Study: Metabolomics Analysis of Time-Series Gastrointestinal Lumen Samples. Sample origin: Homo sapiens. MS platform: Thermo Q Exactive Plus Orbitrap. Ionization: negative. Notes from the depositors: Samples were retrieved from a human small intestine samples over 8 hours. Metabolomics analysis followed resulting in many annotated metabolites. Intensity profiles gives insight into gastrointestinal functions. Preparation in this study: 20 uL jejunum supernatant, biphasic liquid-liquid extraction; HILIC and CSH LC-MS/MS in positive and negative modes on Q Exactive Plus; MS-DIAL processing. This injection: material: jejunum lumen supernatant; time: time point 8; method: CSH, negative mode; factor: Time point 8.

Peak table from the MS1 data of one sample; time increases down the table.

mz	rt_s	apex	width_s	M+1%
1013.822	725	2.3e5	2	88
357.283	725	2.0e5	3	-
1002.806	725	1.9e5	3	-
420.322	725	3.0e5	30	-
439.282	725	2.6e5	22	-
441.279	725	1.4e5	5	-
135.034	726	2.8e5	11	-
391.148	726	1.3e5	8	-
279.232	727	1.4e5	6	-
1117.894	727	2.5e5	5	23
370.243	727	3.3e5	24	-
365.266	727	2.8e5	17	-
1074.846	727	2.2e5	4	59
306.955	728	1.3e5	11	-
215.081	728	1.2e5	3	-
927.983	729	1.8e5	5	-
482.332	729	1.8e5	2	-
232.169	729	1.7e5	2	-
146.023	729	1.3e5	3	-
337.235	730	3.0e5	17	-
1013.823	730	1.4e5	3	-
236.104	730	1.2e5	11	-
140.986	730	2.0e5	2	-
220.019	730	1.9e5	2	-
212.020	731	8.5e5	3	-
212.014	732	7.7e5	2	-
116.971	732	5.3e5	31	-
394.286	732	5.3e5	39	-
1116.893	732	4.2e5	6	-
171.138	732	3.6e5	43	-
389.290	732	2.1e5	6	-
212.047	732	1.9e5	11	-
312.171	732	1.8e5	2	-
140.107	732	1.4e5	4	-
423.275	732	1.3e5	4	-
334.950	733	2.1e5	6	-
1055.869	733	2.4e5	3	-
970.029	733	2.2e5	3	79
212.099	733	2.1e5	10	-
339.199	733	1.4e5	4	-
417.321	733	2.3e5	18	26
212.052	733	2.2e5	8	-
196.024	733	1.9e5	24	-
1057.872	733	1.8e5	4	-
297.243	734	1.5e5	4	-
328.167	734	1.4e5	11	-
135.034	735	2.5e5	12	-
227.201	735	2.4e5	27	-
1371.133	735	1.3e5	9	-
158.125	735	1.2e5	14	-
143.021	736	2.5e5	4	-
212.014	736	6.7e5	3	-
1012.076	736	1.5e5	4	-
144.110	737	1.7e5	9	-
357.282	737	1.5e5	2	-
304.211	737	1.3e5	5	-
157.122	738	9.9e5	58	-
129.091	738	3.6e5	38	-
352.212	738	2.1e5	13	-
212.129	739	1.3e6	5	11
141.046	739	2.2e5	9	-
290.175	739	2.2e5	16	-
213.014	739	1.6e5	11	-
265.147	739	1.3e5	3	-
139.006	739	1.1e6	35	-
372.274	739	2.9e5	25	-
375.178	739	2.3e5	3	-
160.097	739	1.9e5	2	-
326.187	739	1.8e5	4	-
255.153	739	1.7e5	11	-
417.304	739	1.2e5	12	-
212.021	740	9.4e5	5	-
1054.124	740	1.3e5	3	98
341.126	740	1.3e5	2	-
157.086	740	3.7e5	41	-
297.152	740	2.9e5	36	-
199.169	740	2.2e5	11	-
256.235	741	5.4e5	43	-
129.054	741	2.4e5	18	-
338.936	741	1.3e5	5	-
115.075	742	1.6e5	3	-
311.168	743	7.6e5	45	-
126.091	743	4.7e5	34	-
172.096	743	2.9e5	34	-
294.179	743	2.8e5	31	-
333.262	743	2.1e5	9	-
212.099	743	1.8e5	6	-
292.191	743	1.3e5	5	-
269.248	743	1.3e5	5	-
240.160	743	1.2e5	13	-
356.280	743	3.2e5	33	-
138.018	743	1.6e5	4	-
242.984	743	1.3e5	3	-
212.013	744	4.3e5	2	-
226.053	744	1.3e5	3	-
151.039	745	1.9e5	29	-
116.971	745	5.1e5	7	-
415.306	745	1.5e5	7	-
150.000	745	1.4e5	7	-
241.106	745	1.4e5	8	-
287.114	745	1.2e5	3	-
293.175	746	1.3e6	41	-
325.183	746	6.7e5	44	-
409.290	746	4.7e5	33	-
274.180	746	3.0e5	28	-
619.460	746	1.6e5	2	-
241.019	746	1.6e5	8	-
221.154	746	1.4e5	10	-
348.230	746	1.3e5	4	-
345.015	746	1.3e5	4	-
213.089	746	1.6e5	32	-
135.044	746	1.3e5	8	-
425.337	746	1.3e5	8	-
184.097	747	1.5e5	5	-
215.081	747	1.3e5	6	-
212.131	747	1.3e6	15	-
186.112	747	6.2e5	36	-
284.267	748	5.6e5	41	-
171.101	748	5.3e5	42	-
199.169	748	2.3e5	5	-
135.034	748	2.0e5	5	-
123.011	748	2.6e5	17	-
410.293	748	1.3e5	5	-
225.110	749	2.8e5	39	-
212.927	749	2.7e5	10	-
211.226	749	2.5e5	8	-
212.052	749	1.8e5	8	-
304.210	749	1.2e5	5	-
263.949	749	3.6e5	25	-
135.034	750	2.3e5	10	-
334.950	750	1.7e5	2	-
213.925	750	2.6e5	13	-
181.053	750	1.5e5	6	-
213.014	750	1.4e5	5	-
294.986	751	1.3e5	6	-
212.014	751	1.2e6	5	-
212.128	751	9.3e5	5	-
212.096	751	1.6e5	7	-
393.170	752	1.2e5	6	-
121.028	753	3.8e5	41	-
119.945	753	1.4e5	12	-
435.330	754	1.7e5	9	-
174.112	755	1.8e5	17	-
233.154	755	1.5e5	3	-
270.942	755	1.4e5	3	-
411.287	755	1.8e5	4	-
143.070	755	1.7e5	6	-
268.116	756	1.4e5	9	-
239.095	757	9.4e5	23	13
116.971	757	6.0e5	15	-
118.028	757	2.6e5	29	-
129.054	757	2.3e5	7	-
198.974	757	1.9e5	9	-
160.096	757	1.4e5	3	-
212.099	758	1.9e5	7	-
212.019	758	1.3e6	10	-
131.070	758	1.6e5	9	-
435.341	759	2.5e5	9	-
137.026	759	1.8e5	20	-
286.035	759	1.7e5	6	-
305.986	760	1.5e5	2	-
159.101	760	4.1e5	29	-
280.978	760	3.7e5	48	-
145.086	760	3.3e5	8	-
136.990	760	2.4e5	10	-
294.986	760	2.2e5	3	-
402.937	760	1.7e5	3	-
282.975	760	1.5e5	3	-
245.983	760	1.5e5	4	-
324.921	760	1.3e5	3	-
370.033	760	1.3e5	5	-
286.111	761	8.3e5	32	16
211.928	761	6.9e5	24	-
226.090	761	5.5e5	31	-
173.117	761	4.1e5	8	-
346.066	761	2.9e5	6	-
158.938	761	2.8e5	7	-
334.950	761	2.7e5	6	-
183.032	761	2.5e5	3	-
420.322	761	2.4e5	6	-
273.978	761	2.3e5	3	-
240.105	761	1.8e5	2	-
232.975	761	1.8e5	3	-
252.946	761	1.7e5	2	-
198.047	761	1.5e5	3	-
176.959	761	1.3e5	3	-
134.046	761	4.2e5	4	-
269.088	761	4.1e5	4	-
220.019	761	3.5e5	2	-
215.004	761	3.4e5	2	-
416.953	761	3.0e5	3	-
285.999	761	1.8e5	3	-
312.012	761	1.8e5	4	-
297.997	761	1.7e5	2	-
185.042	761	1.6e5	3	-
266.046	761	1.3e5	2	-
212.015	762	1.1e6	5	-
230.048	762	1.0e6	4	-
348.965	762	4.8e5	6	-
155.000	762	4.3e5	4	-
430.968	762	4.1e5	2	-
154.946	762	3.9e5	2	-
272.095	762	3.7e5	5	-
171.026	762	3.6e5	3	-
170.006	762	3.3e5	2	-
412.966	762	3.2e5	2	-
154.995	762	3.1e5	4	-
369.996	762	2.4e5	3	-
498.956	762	2.4e5	2	-
330.963	762	2.1e5	1	-
307.002	762	1.9e5	2	-
302.088	762	1.9e5	3	-
350.962	762	1.7e5	4	-
590.987	762	1.3e6	2	-
672.991	762	1.3e6	2	-
344.978	762	1.2e6	2	-
157.010	762	9.1e5	3	-
262.975	762	5.7e5	2	-
194.987	762	5.1e5	2	-
403.020	762	4.8e5	2	-
494.969	762	4.7e5	2	-
444.984	762	4.6e5	3	-
321.017	762	4.0e5	2	-
202.986	762	4.0e5	2	-
142.995	762	3.0e5	2	-
512.971	762	2.7e5	2	-
284.990	762	2.7e5	2	-
366.992	762	2.7e5	2	-
526.987	762	2.6e5	2	-
446.027	762	2.6e5	4	-
530.999	762	2.5e5	2	-
482.983	762	2.1e5	4	-
364.977	762	1.5e5	5	-
769.009	762	1.3e6	1	-
299.005	762	1.1e6	3	-
463.011	762	1.0e6	2	-
381.008	762	9.5e5	2	-
593.019	762	8.7e5	2	-
316.103	762	7.2e5	5	13
497.001	762	6.3e5	3	-
545.014	762	5.8e5	2	-
675.023	762	5.4e5	2	-
661.007	762	4.9e5	2	-
362.981	762	4.9e5	12	-
579.004	762	4.6e5	3	-
642.980	762	3.7e5	2	-
562.991	762	3.5e5	2	-
304.211	762	3.1e5	3	-
564.987	762	3.1e5	4	-
646.991	762	2.9e5	2	-
448.995	762	2.9e5	2	-
724.982	762	2.9e5	2	-
728.994	762	2.8e5	2	-
351.082	762	1.8e5	3	-
212.130	763	1.3e6	15	-
509.020	763	1.1e6	2	-
413.002	763	1.0e6	2	-
156.980	763	8.9e5	8	-
330.999	763	8.8e5	3	-
263.012	763	7.3e5	2	-
298.129	763	7.3e5	4	-
511.016	763	6.6e5	2	-
495.005	763	6.5e5	2	-
577.008	763	6.4e5	2	-
398.982	763	5.3e5	2	-
574.992	763	5.0e5	2	-
316.978	763	4.4e5	2	-
480.986	763	4.2e5	2	-
492.989	763	4.2e5	2	-
256.082	763	3.7e5	5	-
560.977	763	3.6e5	2	-
410.986	763	3.5e5	3	-
656.995	763	3.3e5	2	-
466.969	763	1.3e5	2	-
300.126	763	1.3e5	5	-
248.996	763	1.2e5	2	-
181.008	763	4.9e5	2	-
478.974	763	2.2e5	2	-
212.133	764	1.2e6	2	-
115.919	764	9.1e5	7	-
344.134	764	4.5e5	4	-
114.935	764	3.0e5	2	-
212.097	764	2.4e5	6	-
212.048	764	2.1e5	4	-
212.103	764	1.8e5	8	-
186.038	764	2.0e5	2	-
211.226	765	2.6e5	2	-
123.901	765	2.0e5	3	-
393.283	765	1.4e5	2	-
116.919	765	1.3e5	2	-
114.935	765	3.6e5	3	-
148.112	765	1.3e5	7	-
212.020	765	1.2e6	10	-
116.933	765	2.0e5	12	-
264.016	765	1.4e5	2	-
143.990	766	1.6e5	5	-
243.952	767	1.2e5	3	-
212.135	768	4.6e5	3	-
198.896	768	1.5e5	4	-
146.964	768	6.6e5	7	-
157.969	768	1.7e5	5	-
328.984	769	1.5e5	6	-
114.935	769	2.5e5	5	-
220.991	770	1.3e5	6	-
196.900	771	1.5e5	8	-
135.034	772	1.9e5	8	-
212.099	772	1.7e5	10	-
212.015	772	1.0e6	2	-
212.133	774	8.3e5	2	-
135.034	774	1.8e5	3	-
212.020	774	8.6e5	3	-
154.946	775	1.1e6	9	-
211.226	775	1.8e5	4	-
212.015	776	9.1e5	1	-
116.971	777	1.5e5	12	-
